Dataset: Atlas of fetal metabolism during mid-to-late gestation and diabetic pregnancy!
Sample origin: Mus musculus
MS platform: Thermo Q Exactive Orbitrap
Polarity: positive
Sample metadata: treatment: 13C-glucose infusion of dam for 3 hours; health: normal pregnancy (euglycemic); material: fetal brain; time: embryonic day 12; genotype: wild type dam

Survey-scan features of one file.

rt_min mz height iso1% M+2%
1.37 590.358 1.0e6 - -
1.37 518.338 5.4e5 - -
1.37 532.353 5.3e5 - -
1.42 504.322 5.6e7 32 6
1.42 654.329 2.6e7 35 8
1.42 638.334 4.6e6 34 -
1.42 904.587 2.8e6 52 20
1.42 836.541 1.9e6 55 -
1.42 487.295 1.6e6 32 -
1.42 637.302 1.6e6 36 -
1.42 72.703 1.5e6 - -
1.42 812.541 1.2e6 44 -
1.42 672.340 7.5e5 - -
1.42 801.549 6.7e5 - -
1.42 376.341 6.7e5 - -
1.42 876.556 6.5e5 - -
1.42 788.542 5.8e5 - -
1.42 762.527 5.4e5 - -
1.42 72.814 5.0e5 - -
1.42 808.510 4.6e5 - -
1.42 350.205 3.9e5 - -
1.42 384.580 3.8e5 69 -
1.42 810.524 3.5e5 - -
1.42 774.538 3.3e5 64 -
1.46 782.566 9.0e6 51 -
1.46 730.535 5.5e6 45 -
1.46 808.581 5.1e6 51 -
1.46 768.566 4.8e6 53 14
1.46 806.566 3.9e6 53 -
1.46 810.597 3.4e6 46 25
1.46 780.551 2.2e6 42 -
1.46 902.575 2.2e6 63 -
1.46 282.149 1.7e6 - -
1.46 834.597 1.6e6 42 -
1.46 832.581 1.5e6 54 -
1.46 836.612 1.1e6 56 25
1.46 766.532 1.0e6 50 -
1.46 300.198 1.0e6 33 -
1.46 256.850 9.1e5 44 -
1.46 351.242 8.7e5 82 -
1.46 830.566 8.7e5 48 -
1.46 764.519 8.3e5 45 -
1.46 84.284 7.8e5 - -
1.46 680.478 7.8e5 46 -
1.46 750.539 7.2e5 57 -
1.46 724.525 6.9e5 50 -
1.46 294.860 6.5e5 - -
1.46 804.550 6.1e5 52 -
1.46 748.524 5.9e5 - -
1.46 740.519 5.7e5 59 -
1.46 434.779 5.2e5 - -
1.46 621.308 5.1e5 - -
1.46 441.786 5.0e5 75 -
1.46 790.535 4.9e5 - -
1.46 81.505 4.6e5 - -
1.46 526.861 4.4e5 - -
1.46 86.951 4.4e5 - -
1.46 628.193 4.2e5 - -
1.46 794.602 4.0e5 - -
1.46 526.359 3.9e5 - -
1.46 744.552 3.8e5 - -
1.46 527.335 3.6e5 - -
1.46 752.555 3.4e5 - -
1.46 84.396 3.4e5 - -
1.46 540.424 3.2e5 - -
1.46 702.211 3.1e5 - -
1.46 327.336 3.1e5 - -
1.46 81.170 3.1e5 - -
1.51 732.551 2.2e7 44 21
1.51 760.582 1.9e7 45 15
1.51 758.566 1.5e7 49 -
1.51 502.314 1.2e7 34 -
1.51 784.581 5.6e6 49 -
1.51 786.597 5.3e6 51 22
1.51 918.574 4.9e6 62 19
1.51 706.535 4.6e6 42 17
1.51 619.611 4.0e6 37 11
1.51 338.340 3.8e6 24 -
1.51 704.520 3.4e6 45 -
1.51 756.551 3.4e6 42 -
1.51 485.288 1.8e6 34 -
1.51 435.393 1.4e6 29 -
1.51 384.770 1.3e6 40 -
1.51 466.174 1.3e6 28 -
1.51 282.309 1.1e6 - -
1.51 81.394 1.1e6 - -
1.51 754.535 9.8e5 49 -
1.51 84.509 9.6e5 - -
1.51 678.504 9.6e5 41 -
1.51 293.190 7.7e5 - -
1.51 299.257 7.0e5 - -
1.51 389.252 6.6e5 - -
1.51 728.520 5.7e5 56 -
1.51 916.558 5.7e5 73 -
1.51 391.283 5.5e5 - -
1.51 293.691 5.3e5 - -
1.51 226.179 4.7e5 - -
1.51 419.314 4.6e5 - -
1.51 766.558 4.5e5 - -
1.51 816.551 4.4e5 75 -
1.51 792.550 3.7e5 - -
1.51 718.571 3.7e5 - -
1.51 452.392 3.3e5 - -
1.51 716.520 3.1e5 - -
1.51 408.367 3.0e5 - -
1.56 566.568 4.8e6 19 -
1.56 452.320 3.0e6 27 -
1.56 330.262 2.9e6 23 -
1.56 591.580 2.6e6 36 18
1.56 310.309 1.9e6 24 -
1.56 107.086 1.0e6 - -
1.56 468.189 9.4e5 - -
1.56 336.325 9.3e5 32 -
1.56 282.252 9.2e5 - -
1.56 152.106 7.6e5 - -
1.56 746.602 6.4e5 52 -
1.56 450.377 6.3e5 - -
1.56 451.162 5.7e5 - -
1.56 617.595 4.7e5 - -
1.56 438.377 4.4e5 - -
1.56 352.320 4.2e5 - -
1.56 394.351 4.2e5 - -
1.56 308.293 4.1e5 - -
1.56 563.635 3.8e5 - -
1.56 279.158 3.7e5 - -
1.56 744.587 3.6e5 - -
1.56 433.377 3.6e5 - -
1.56 211.156 3.2e5 - -
1.56 444.330 3.2e5 - -
1.56 718.535 3.2e5 - -
1.56 589.564 3.0e5 - -
1.56 380.335 2.9e5 - -
1.60 282.278 5.6e8 20 2
1.60 563.549 3.1e8 40 8
1.60 561.533 5.4e7 39 -
1.60 299.304 3.0e7 20 2
1.60 297.289 1.6e7 20 -
1.60 170.117 1.5e7 11 -
1.60 188.127 1.1e7 - -
1.60 347.289 1.0e7 20 3
1.60 284.293 8.2e6 19 3
1.60 611.533 7.9e6 45 10
1.60 153.090 4.9e6 10 -
1.60 135.080 2.5e6 12 -
1.60 109.101 1.7e6 - -
1.60 125.096 1.7e6 - -
1.60 609.518 1.6e6 49 -
1.60 280.317 1.1e6 - -
1.60 563.191 1.1e6 42 -
1.60 70.569 1.1e6 - -
1.60 345.273 8.0e5 - -
1.60 280.277 8.0e5 - -
1.60 140.885 6.3e5 - -
1.60 564.706 5.8e5 - -
1.60 114.091 5.4e5 - -
1.60 300.288 5.3e5 - -
1.60 334.249 5.2e5 - -
1.60 341.315 5.1e5 - -
1.60 198.185 4.8e5 - -
1.60 271.226 4.5e5 - -
1.60 746.566 4.1e5 76 -
1.60 212.200 3.7e5 - -
1.60 650.436 3.6e5 - -
1.60 288.252 3.4e5 - -
1.60 292.283 3.4e5 - -
1.60 70.065 3.2e5 - -
1.60 304.247 3.1e5 - -
1.60 336.309 3.0e5 - -
1.60 467.382 3.0e5 - -
1.60 350.325 2.9e5 - -
1.60 301.320 2.9e5 - -
1.60 627.528 2.9e5 - -
1.65 280.262 1.6e8 19 3
1.65 404.205 2.7e7 24 4
1.65 537.533 2.1e7 35 7
1.65 296.257 1.4e7 17 2
1.65 298.273 1.1e7 20 -
1.65 387.179 7.5e6 25 -
1.65 294.241 5.7e6 17 -
1.65 263.236 4.8e6 19 -
1.65 282.227 4.0e6 20 -
1.65 559.518 3.6e6 44 -
1.65 265.251 3.1e6 22 -
1.65 282.404 2.7e6 19 -
1.65 282.155 2.6e6 17 -
1.65 243.182 2.4e6 37 -
1.65 142.122 2.3e6 - -
1.65 563.595 1.9e6 - -
1.65 535.518 1.7e6 46 -
1.65 563.405 1.5e6 65 -
1.65 282.299 1.1e6 - -
1.65 245.225 1.1e6 - -
1.65 171.101 1.0e6 - -
1.65 563.202 1.0e6 79 -
1.65 295.273 1.0e6 - -
1.65 247.241 1.0e6 - -
1.65 282.242 7.7e5 - -
1.65 282.303 6.9e5 - -
1.65 316.211 6.2e5 - -
1.65 668.460 5.9e5 - -
